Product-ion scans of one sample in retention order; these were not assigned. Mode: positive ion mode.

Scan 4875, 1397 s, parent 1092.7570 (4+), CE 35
(1023.636 5) | (1048.941 8) | (1051.653 5) | (1053.428 5) | (1055.121 6)
(1055.881 23) | (1057.715 8) | (1060.131 41) | (1064.671 37) | (1290.959 7)
(1313.340 5) | (1328.962 6) | (1329.829 6) | (1344.025 7) | (1347.778 6)
(1358.306 11) | (1363.693 8) | (1369.734 21) | (1370.494 7) | (1375.512 23)
(1380.753 6) | (1381.456 29) | (1384.961 7) | (1403.881 10) | (1407.506 11)
(1412.651 15) | (1413.566 19) | (1418.867 100)

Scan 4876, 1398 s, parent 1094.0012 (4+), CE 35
(1025.162 7) | (1027.760 7) | (1037.578 5) | (1051.693 15) | (1053.601 20)
(1056.440 21) | (1057.734 18) | (1058.533 6) | (1060.263 20) | (1060.906 15)
(1064.906 18) | (1323.447 4) | (1338.387 8) | (1343.680 5) | (1353.837 5)
(1364.454 5) | (1365.475 5) | (1369.842 5) | (1370.553 6) | (1376.087 16)
(1379.993 4) | (1381.707 46) | (1386.161 5) | (1408.185 6) | (1410.002 9)
(1413.618 25) | (1419.458 100) | (1420.368 8)

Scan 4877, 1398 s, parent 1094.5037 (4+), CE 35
(1032.262 6) | (1049.689 8) | (1053.029 4) | (1053.904 12) | (1056.097 12)
(1056.777 18) | (1058.065 18) | (1060.742 33) | (1061.386 10) | (1065.207 37)
(1347.785 4) | (1359.590 6) | (1364.821 4) | (1367.020 5) | (1370.734 11)
(1371.593 5) | (1376.522 14) | (1382.105 60) | (1385.567 4) | (1404.357 5)
(1407.639 5) | (1408.945 5) | (1410.430 10) | (1413.446 5) | (1414.137 21)
(1414.948 7) | (1419.682 100) | (1420.375 38)

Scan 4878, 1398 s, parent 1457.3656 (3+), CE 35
(1310.996 6) | (1314.175 7) | (1328.158 9) | (1331.182 6) | (1337.724 8)
(1341.034 9) | (1345.764 8) | (1354.667 6) | (1363.291 7) | (1364.205 7)
(1369.132 10) | (1371.868 9) | (1374.898 13) | (1378.520 6) | (1381.003 26)
(1398.127 7) | (1400.926 6) | (1401.679 6) | (1403.096 12) | (1403.964 13)
(1406.579 10) | (1407.231 20) | (1409.138 16) | (1412.800 57) | (1413.784 6)
(1418.576 100) | (1419.391 19) | (1436.536 6)

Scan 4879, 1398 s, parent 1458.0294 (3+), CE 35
(1304.070 4) | (1340.750 4) | (1347.658 8) | (1352.981 4) | (1364.172 5)
(1366.480 6) | (1369.766 6) | (1370.572 4) | (1372.564 6) | (1375.216 15)
(1376.151 7) | (1381.087 8) | (1381.716 6) | (1388.989 4) | (1390.116 8)
(1392.683 6) | (1398.608 6) | (1401.468 15) | (1403.851 16) | (1404.634 15)
(1406.788 8) | (1407.527 23) | (1409.712 7) | (1413.221 59) | (1413.999 10)
(1417.382 4) | (1419.091 100) | (1420.033 11)

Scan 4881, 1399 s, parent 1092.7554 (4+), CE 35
(1020.217 5) | (1032.108 6) | (1036.106 9) | (1046.637 4) | (1051.535 8)
(1055.664 15) | (1056.762 6) | (1059.883 20) | (1060.571 4) | (1064.523 11)
(1077.619 5) | (1332.196 6) | (1343.401 5) | (1364.182 6) | (1380.966 19)
(1381.653 10) | (1407.076 8) | (1412.914 14) | (1418.140 4) | (1418.914 100)

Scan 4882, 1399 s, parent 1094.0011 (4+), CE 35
(1016.299 8) | (1025.596 12) | (1032.255 12) | (1032.888 9) | (1049.235 11)
(1053.646 25) | (1056.428 30) | (1057.772 35) | (1060.508 40) | (1064.782 41)
(1065.451 11) | (1329.625 10) | (1338.032 9) | (1361.024 8) | (1364.487 11)
(1370.113 10) | (1372.722 8) | (1375.504 10) | (1376.307 17) | (1381.628 51)
(1382.409 21) | (1385.466 8) | (1401.298 8) | (1407.816 19) | (1413.401 46)
(1414.153 25) | (1419.267 100) | (1420.035 42)

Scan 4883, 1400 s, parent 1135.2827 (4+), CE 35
(1069.914 18) | (1074.307 17) | (1091.498 7) | (1093.772 10) | (1095.539 16)
(1097.941 22) | (1099.214 8) | (1100.102 16) | (1102.248 29) | (1103.081 19)
(1107.067 61) | (1346.886 8) | (1380.891 9) | (1388.661 10) | (1394.080 8)
(1396.900 6) | (1400.010 10) | (1403.333 7) | (1422.685 7) | (1426.907 7)
(1431.858 23) | (1432.803 7) | (1437.335 15) | (1438.130 63) | (1466.241 7)
(1469.626 23) | (1474.776 8) | (1475.505 100)

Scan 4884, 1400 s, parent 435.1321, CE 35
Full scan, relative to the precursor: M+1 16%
(273.140 100) | (291.237 5) | (417.149 15)

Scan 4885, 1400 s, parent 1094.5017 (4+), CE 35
(1027.877 4) | (1032.545 7) | (1036.983 5) | (1047.098 5) | (1049.553 5)
(1052.032 8) | (1053.963 10) | (1056.169 10) | (1056.892 14) | (1058.254 21)
(1060.884 33) | (1065.192 40) | (1322.673 7) | (1359.295 4) | (1365.462 5)
(1367.544 5) | (1370.494 6) | (1371.342 4) | (1375.811 4) | (1376.442 14)
(1382.011 39) | (1382.789 15) | (1385.948 4) | (1408.142 6) | (1413.859 20)
(1414.590 18) | (1419.325 12) | (1420.039 100)

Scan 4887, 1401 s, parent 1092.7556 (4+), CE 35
(1025.275 6) | (1032.016 6) | (1048.735 8) | (1051.485 16) | (1053.114 25)
(1055.615 14) | (1057.479 15) | (1060.186 32) | (1064.595 50) | (1332.424 6)
(1343.353 9) | (1347.739 9) | (1357.801 7) | (1358.605 9) | (1364.668 12)
(1369.625 15) | (1375.178 7) | (1375.812 9) | (1380.622 16) | (1381.449 59)
(1385.853 9) | (1403.391 6) | (1404.507 8) | (1407.491 27) | (1409.829 6)
(1413.367 30) | (1418.438 21) | (1419.112 100)

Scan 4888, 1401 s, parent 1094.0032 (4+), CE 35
(1027.868 8) | (1032.048 8) | (1047.349 8) | (1049.420 9) | (1053.679 10)
(1056.251 26) | (1057.950 23) | (1060.631 28) | (1064.890 24) | (1344.100 5)
(1347.917 8) | (1363.295 4) | (1369.838 7) | (1370.611 7) | (1372.302 4)
(1375.960 17) | (1376.728 6) | (1381.626 25) | (1382.354 11) | (1402.018 9)
(1404.091 4) | (1407.756 11) | (1408.640 5) | (1410.496 5) | (1413.740 18)
(1419.499 100) | (1420.501 4)

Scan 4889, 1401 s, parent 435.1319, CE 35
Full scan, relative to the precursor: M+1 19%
(273.098 100) | (417.077 6)

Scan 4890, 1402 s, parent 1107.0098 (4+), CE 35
(1034.933 8) | (1041.805 8) | (1046.108 5) | (1062.818 8) | (1067.258 15)
(1069.836 31) | (1071.275 9) | (1071.876 7) | (1074.214 28) | (1078.788 39)
(1305.634 5) | (1321.169 5) | (1348.125 6) | (1362.432 4) | (1366.384 8)
(1371.386 6) | (1377.625 4) | (1381.281 5) | (1383.389 8) | (1384.173 5)
(1385.220 6) | (1388.290 5) | (1394.296 23) | (1400.134 45) | (1419.335 13)
(1426.448 5) | (1432.123 25) | (1437.898 100)

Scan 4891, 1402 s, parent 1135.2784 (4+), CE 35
(1062.823 5) | (1070.352 5) | (1073.794 6) | (1078.512 9) | (1086.600 7)
(1091.254 7) | (1095.531 10) | (1097.612 5) | (1098.493 8) | (1099.659 16)
(1102.391 24) | (1106.803 24) | (1380.759 5) | (1388.913 5) | (1398.158 5)
(1420.874 7) | (1422.854 6) | (1426.439 11) | (1428.702 5) | (1431.600 13)
(1432.390 6) | (1436.867 7) | (1438.032 46) | (1464.218 6) | (1466.491 7)
(1469.825 17) | (1474.963 5) | (1475.615 100)

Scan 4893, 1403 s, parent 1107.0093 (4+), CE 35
(1037.625 5) | (1041.348 5) | (1045.684 10) | (1046.408 5) | (1050.177 7)
(1062.948 5) | (1067.286 12) | (1069.992 19) | (1073.827 17) | (1074.454 18)
(1078.658 40) | (1091.822 4) | (1309.531 5) | (1347.481 5) | (1351.339 4)
(1375.408 5) | (1382.475 7) | (1389.168 6) | (1391.000 6) | (1393.600 5)
(1394.432 26) | (1400.171 42) | (1404.650 4) | (1413.933 6) | (1419.819 6)
(1426.283 8) | (1432.108 18) | (1437.860 100)

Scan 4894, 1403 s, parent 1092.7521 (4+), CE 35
(1025.020 6) | (1027.460 14) | (1031.853 11) | (1036.345 5) | (1048.853 5)
(1051.547 7) | (1053.297 14) | (1055.818 25) | (1057.328 16) | (1060.187 40)
(1064.397 21) | (1072.891 6) | (1308.210 6) | (1343.531 7) | (1355.510 6)
(1356.611 5) | (1357.718 6) | (1358.385 6) | (1364.322 9) | (1372.165 5)
(1375.439 18) | (1381.196 50) | (1407.675 7) | (1412.887 19) | (1413.628 12)
(1418.425 16) | (1419.121 100) | (1420.075 8)

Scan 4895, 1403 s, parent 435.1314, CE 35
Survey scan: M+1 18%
(273.091 100)

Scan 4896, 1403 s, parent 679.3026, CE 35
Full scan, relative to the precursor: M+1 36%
(401.177 5) | (464.258 18) | (490.106 15) | (508.204 8) | (522.191 30)
(603.245 6) | (611.164 6) | (629.254 13) | (643.172 7) | (647.196 100)

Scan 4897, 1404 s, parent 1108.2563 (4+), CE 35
(1042.018 4) | (1051.099 9) | (1059.086 5) | (1061.989 5) | (1063.461 10)
(1066.124 6) | (1067.861 9) | (1070.300 26) | (1071.812 10) | (1074.854 32)
(1079.161 31) | (1357.016 7) | (1363.103 7) | (1381.796 5) | (1389.407 6)
(1394.506 4) | (1395.286 9) | (1400.068 6) | (1400.675 34) | (1401.304 8)
(1419.996 7) | (1426.919 5) | (1432.309 16) | (1433.071 8) | (1437.886 13)
(1438.516 100)

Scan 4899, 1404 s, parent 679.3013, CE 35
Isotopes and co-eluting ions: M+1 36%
(401.156 5) | (464.169 19) | (490.098 16) | (508.145 8) | (522.167 31)
(611.144 7) | (629.274 14) | (643.170 8) | (647.165 100)

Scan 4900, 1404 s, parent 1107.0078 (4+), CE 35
(1065.423 8) | (1067.495 7) | (1070.045 13) | (1071.946 7) | (1074.354 21)
(1078.729 16) | (1350.933 9) | (1362.854 6) | (1381.272 6) | (1388.804 4)
(1394.237 12) | (1400.054 24) | (1422.837 6) | (1431.966 20) | (1437.843 100)

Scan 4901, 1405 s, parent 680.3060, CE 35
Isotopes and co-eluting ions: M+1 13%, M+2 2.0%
(464.157 4) | (465.181 12) | (490.223 4) | (491.243 10) | (509.133 7)
(522.161 8) | (523.141 24) | (604.261 4) | (612.107 6) | (630.249 12)
(644.198 6) | (648.134 100)

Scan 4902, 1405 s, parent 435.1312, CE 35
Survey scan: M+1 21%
(273.105 100)

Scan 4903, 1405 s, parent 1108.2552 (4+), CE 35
(1042.394 5) | (1063.510 5) | (1065.828 9) | (1067.916 13) | (1070.369 21)
(1072.023 8) | (1074.732 37) | (1075.361 9) | (1079.264 20) | (1366.912 5)
(1382.875 5) | (1383.964 5) | (1388.963 6) | (1395.001 14) | (1400.737 37)
(1414.048 4) | (1426.646 4) | (1432.601 22) | (1437.860 11) | (1438.484 100)

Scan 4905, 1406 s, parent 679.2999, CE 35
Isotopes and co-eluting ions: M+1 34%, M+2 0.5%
(401.176 5) | (464.264 16) | (490.123 15) | (508.040 9) | (522.127 28)
(603.269 4) | (611.250 6) | (629.204 14) | (643.166 7) | (647.155 100)
(661.278 4)

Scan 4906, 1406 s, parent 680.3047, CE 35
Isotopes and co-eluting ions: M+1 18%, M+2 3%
(464.176 4) | (465.330 11) | (491.270 11) | (509.073 7) | (522.172 7)
(523.232 27) | (604.242 5) | (612.149 6) | (630.242 13) | (644.124 7)
(648.120 100) | (662.212 4)

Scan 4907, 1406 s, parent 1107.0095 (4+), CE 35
(1045.923 9) | (1063.063 6) | (1065.540 8) | (1067.399 6) | (1069.880 9)
(1070.534 6) | (1071.824 8) | (1074.181 27) | (1078.661 21) | (1366.295 4)
(1369.575 5) | (1381.171 9) | (1388.629 6) | (1394.214 8) | (1400.109 53)
(1419.464 10) | (1426.458 8) | (1431.981 27) | (1437.781 100)

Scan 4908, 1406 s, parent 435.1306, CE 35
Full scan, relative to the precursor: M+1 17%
(273.085 100)

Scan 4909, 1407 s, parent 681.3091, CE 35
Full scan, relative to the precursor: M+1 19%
(465.252 5) | (466.268 10) | (491.249 4) | (492.320 8) | (510.130 6)
(523.122 8) | (524.140 23) | (605.237 4) | (613.282 5) | (631.234 11)
(645.117 6) | (649.182 100)

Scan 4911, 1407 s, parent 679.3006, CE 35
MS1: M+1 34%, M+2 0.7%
(401.186 6) | (464.185 17) | (490.196 15) | (508.083 9) | (522.215 38)
(603.259 5) | (611.214 7) | (629.161 14) | (643.174 9) | (647.172 100)

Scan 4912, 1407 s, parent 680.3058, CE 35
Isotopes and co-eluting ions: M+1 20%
(464.251 5) | (465.332 14) | (490.326 5) | (491.132 12) | (509.160 8)
(522.243 10) | (523.208 29) | (604.229 4) | (612.170 5) | (630.117 14)
(644.276 6) | (647.707 19) | (648.317 100) | (662.157 4)

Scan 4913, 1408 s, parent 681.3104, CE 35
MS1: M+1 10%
(465.260 5) | (466.280 8) | (491.256 6) | (492.160 8) | (510.155 6)
(523.141 8) | (524.147 19) | (613.182 6) | (631.128 12) | (645.151 7)
(649.160 100)

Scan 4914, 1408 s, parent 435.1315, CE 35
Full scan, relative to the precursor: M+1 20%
(273.039 100)

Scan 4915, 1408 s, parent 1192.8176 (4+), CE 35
(1135.695 29) | (1159.541 6) | (1163.822 21) | (1419.596 6) | (1438.015 7)
(1475.740 18) | (1476.443 30) | (1508.216 14) | (1514.007 100) | (1545.547 5)
(1551.469 40) | (1554.662 5) | (1555.460 5)

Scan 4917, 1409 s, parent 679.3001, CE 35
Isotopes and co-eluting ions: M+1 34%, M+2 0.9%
(401.125 5) | (464.260 17) | (490.171 14) | (508.028 10) | (522.126 36)
(603.276 5) | (611.217 5) | (629.217 14) | (643.313 8) | (647.226 100)

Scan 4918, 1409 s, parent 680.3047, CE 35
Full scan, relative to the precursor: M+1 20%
(464.131 5) | (465.270 13) | (491.169 10) | (509.112 5) | (522.343 9)
(523.180 23) | (604.267 5) | (612.113 6) | (630.215 11) | (644.224 7)
(648.150 100)

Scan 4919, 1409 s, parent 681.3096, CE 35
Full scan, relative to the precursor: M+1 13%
(465.206 7) | (466.312 10) | (491.277 5) | (492.259 9) | (510.079 7)
(523.147 12) | (524.101 24) | (605.328 5) | (613.238 6) | (631.068 14)
(645.069 8) | (648.651 21) | (649.355 100)

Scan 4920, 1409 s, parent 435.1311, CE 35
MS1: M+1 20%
(273.110 100)

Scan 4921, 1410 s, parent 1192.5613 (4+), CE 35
(1119.973 4) | (1130.954 13) | (1135.536 37) | (1156.683 5) | (1159.214 6)
(1163.596 35) | (1437.580 8) | (1456.958 6) | (1470.176 6) | (1475.500 28)
(1476.142 45) | (1507.733 16) | (1513.530 100) | (1514.166 61) | (1517.868 4)
(1545.368 5) | (1551.302 40) | (1554.698 10)

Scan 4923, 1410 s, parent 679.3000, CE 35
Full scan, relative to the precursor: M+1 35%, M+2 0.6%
(401.189 5) | (464.177 16) | (490.183 14) | (508.024 8) | (522.132 27)
(603.164 4) | (611.299 6) | (629.187 13) | (643.133 8) | (647.197 100)
(661.223 4)

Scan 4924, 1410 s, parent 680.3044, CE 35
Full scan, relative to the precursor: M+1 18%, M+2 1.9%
(464.170 6) | (465.156 13) | (490.132 4) | (491.132 13) | (509.057 7)
(522.369 10) | (523.176 25) | (604.250 5) | (612.184 6) | (630.291 13)
(644.165 9) | (647.569 13) | (648.208 100)

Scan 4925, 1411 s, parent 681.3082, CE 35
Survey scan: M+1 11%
(465.248 4) | (466.312 10) | (491.160 5) | (492.196 9) | (510.087 5)
(523.071 10) | (524.224 21) | (613.360 4) | (631.276 15) | (645.206 7)
(648.503 12) | (649.252 100)

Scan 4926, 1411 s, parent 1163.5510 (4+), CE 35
(1078.845 4) | (1090.267 4) | (1119.686 4) | (1121.843 4) | (1126.693 6)
(1128.559 6) | (1131.154 15) | (1135.462 29) | (1395.547 4) | (1414.032 5)
(1419.677 11) | (1432.311 10) | (1437.449 6) | (1438.208 22) | (1451.204 7)
(1457.379 5) | (1464.404 13) | (1466.521 4) | (1470.006 13) | (1470.822 15)
(1475.666 33) | (1476.477 100) | (1501.541 5) | (1504.102 7) | (1508.090 9)
(1513.526 52)

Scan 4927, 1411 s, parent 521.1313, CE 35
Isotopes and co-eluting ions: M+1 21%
(153.078 4) | (273.056 100) | (297.132 6) | (315.178 8) | (339.131 5)
(381.058 8) | (485.116 8) | (502.983 12)

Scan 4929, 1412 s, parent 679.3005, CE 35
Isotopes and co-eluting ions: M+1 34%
(401.258 4) | (464.236 17) | (490.144 14) | (508.153 6) | (522.170 33)
(603.299 4) | (611.192 6) | (629.173 14) | (643.183 8) | (647.216 100)

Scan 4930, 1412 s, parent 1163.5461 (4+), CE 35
(1102.653 9) | (1124.027 6) | (1128.414 9) | (1131.011 28) | (1135.412 24)
(1379.457 4) | (1413.803 5) | (1419.795 4) | (1438.075 14) | (1458.053 6)
(1464.649 4) | (1469.544 12) | (1470.435 23) | (1475.254 5) | (1476.273 100)
(1501.561 5) | (1507.754 11) | (1513.053 6) | (1513.690 46) | (1514.618 6)

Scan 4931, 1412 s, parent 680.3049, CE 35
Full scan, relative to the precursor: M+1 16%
(464.225 4) | (465.226 12) | (491.234 10) | (509.113 5) | (522.330 9)
(523.192 23) | (612.196 5) | (630.276 12) | (644.138 7) | (648.130 100)

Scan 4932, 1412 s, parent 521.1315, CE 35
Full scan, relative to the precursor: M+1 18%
(153.051 4) | (273.099 100) | (297.213 5) | (315.055 8) | (339.093 4)
(381.104 7) | (484.992 7) | (503.117 13)

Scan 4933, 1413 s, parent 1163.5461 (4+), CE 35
(1097.848 18) | (1102.579 8) | (1107.092 8) | (1119.634 8) | (1125.725 11)
(1127.903 19) | (1130.567 34) | (1134.785 47) | (1135.463 20) | (1139.370 8)
(1340.414 8) | (1376.124 7) | (1378.804 8) | (1399.686 35) | (1430.694 8)
(1431.802 21) | (1437.337 39) | (1455.320 14) | (1465.935 15) | (1469.411 16)
(1470.266 17) | (1473.445 9) | (1475.045 64) | (1475.674 100) | (1507.159 34)
(1512.880 78) | (1513.576 26) | (1892.937 9)

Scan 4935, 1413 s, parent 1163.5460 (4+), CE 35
(1102.379 5) | (1107.418 7) | (1126.579 5) | (1128.222 19) | (1130.866 17)
(1135.243 33) | (1394.752 6) | (1408.207 4) | (1419.691 9) | (1431.701 4)
(1437.862 39) | (1441.188 4) | (1452.881 6) | (1456.594 6) | (1463.796 5)
(1464.544 5) | (1469.518 8) | (1470.522 8) | (1475.601 38) | (1476.274 100)
(1496.835 5) | (1507.516 16) | (1513.183 39) | (1513.846 8) | (1514.478 4)

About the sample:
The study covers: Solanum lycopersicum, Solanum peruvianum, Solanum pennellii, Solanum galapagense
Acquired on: LTQ-FT (Thermo Fisher Scientific)
Sample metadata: organism: Solanum galapagense; cultivar: LA1408; tissue: fruit
Dataset: Comparison of fruit metabolites among tomato varieties 2
